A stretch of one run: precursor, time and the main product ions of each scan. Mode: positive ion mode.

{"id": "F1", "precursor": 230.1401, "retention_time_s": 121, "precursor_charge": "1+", "MZ": [99.064,153.074,156.121,157.193,174.193,184.143,186.132,188.242,195.179,196.159,198.096,212.221,213.142], "RelativeIntensity": [4,8,4,8,5,23,6,6,4,5,4,85,100]}

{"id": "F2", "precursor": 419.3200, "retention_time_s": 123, "MZ": [127.116,149.085,211.119,266.140,271.177,275.279,293.244,296.236,314.210,329.067,338.117,355.283,356.325,358.870,360.838,375.848,378.108,378.919,387.284,401.220,402.104,402.979], "RelativeIntensity": [91,11,10,16,9,100,49,10,11,8,10,12,18,64,10,18,34,42,11,88,54,15]}

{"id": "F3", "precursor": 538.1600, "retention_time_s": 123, "MZ": [149.045,150.044,151.041,167.056,221.084,223.065,224.064,281.051,282.052,283.048,299.061,300.062,301.059,343.014,345.978,346.974,359.025,361.028,415.035,416.034,417.035,505.107], "RelativeIntensity": [73,7,17,12,6,12,9,62,32,74,66,37,100,11,6,17,6,11,11,13,97,26]}

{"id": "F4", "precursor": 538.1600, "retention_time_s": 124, "MZ": [281.214,282.147,283.077,505.185,520.080,521.201], "RelativeIntensity": [8,6,12,31,6,100]}

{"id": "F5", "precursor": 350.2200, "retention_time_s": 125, "MZ": [95.093,99.111,131.082,150.101,181.227,212.102,220.226,234.177,239.013,247.181,251.228,253.181,257.199,287.053,290.149,290.846,305.381,309.147,310.121,332.118,333.051,333.955], "RelativeIntensity": [13,23,14,15,14,16,39,39,14,21,25,24,16,49,23,19,57,20,24,100,66,15]}

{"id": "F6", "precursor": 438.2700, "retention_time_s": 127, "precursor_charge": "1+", "MZ": [97.066,101.051,125.076,169.162,187.050,205.224,299.323,327.158,340.241,341.192,349.224,351.126,359.091,364.450,377.227,378.859,383.222,393.232,402.085,403.332,421.347,422.055], "RelativeIntensity": [29,15,13,17,13,13,15,21,18,48,17,12,17,20,12,30,62,55,25,18,100,14]}

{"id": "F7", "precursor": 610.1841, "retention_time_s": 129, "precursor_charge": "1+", "MZ": [149.045,221.084,239.095,281.051,285.010,299.062,344.977,355.070,400.985,415.037,418.996], "RelativeIntensity": [17,27,13,13,27,19,5,100,9,9,6]}

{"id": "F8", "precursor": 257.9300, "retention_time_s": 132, "MZ": [130.003,147.070,233.899,234.884,234.897,257.933], "RelativeIntensity": [3,3,5,7,9,100]}

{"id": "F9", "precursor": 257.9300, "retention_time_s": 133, "MZ": [111.065,139.178,169.032,170.167,173.169,184.092,205.068,213.241,214.111,215.234,216.967,217.782,223.187,227.259,239.184,240.287,241.288], "RelativeIntensity": [4,7,11,7,9,5,7,17,10,5,81,7,8,4,27,72,100]}

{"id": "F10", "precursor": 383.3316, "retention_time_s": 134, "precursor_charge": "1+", "MZ": [109.098,161.184,163.185,175.170,179.219,197.156,273.090,295.295,299.311,301.369,303.340,309.285,323.037,323.970,325.251,327.310,339.344,342.891,347.321,355.722,365.358,366.440], "RelativeIntensity": [5,6,17,5,6,10,12,5,5,9,5,6,10,11,5,20,7,6,7,11,100,25]}

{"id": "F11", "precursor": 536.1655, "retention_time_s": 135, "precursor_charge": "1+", "MZ": [149.045,167.055,193.049,221.084,223.063,239.095,281.051,299.062,326.965,341.017,344.976,359.028,415.037], "RelativeIntensity": [60,15,7,13,11,7,78,100,5,8,24,17,49]}

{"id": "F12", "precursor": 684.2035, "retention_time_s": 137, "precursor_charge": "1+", "MZ": [149.045,167.056,221.084,223.063,225.043,239.095,281.052,285.010,299.062,341.018,355.070,359.029,400.985,418.995,429.089,475.004], "RelativeIntensity": [31,7,35,5,30,18,13,20,17,67,69,100,10,7,42,6]}

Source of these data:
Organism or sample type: Mus musculus; MERS coronavirus
Mass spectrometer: LTQ Orbitrap Velos
Strain: C57BL/6J-hDPP4
Treatment: icMERS-CoV MA1 infection, 5x10^6 pfu
Method: lipidomics LC-MS/MS positive mode, LTQ Orbitrap Velos, HSS T3
Dose: 5x10^6 pfu
Material: lung
Time: day 7
Title: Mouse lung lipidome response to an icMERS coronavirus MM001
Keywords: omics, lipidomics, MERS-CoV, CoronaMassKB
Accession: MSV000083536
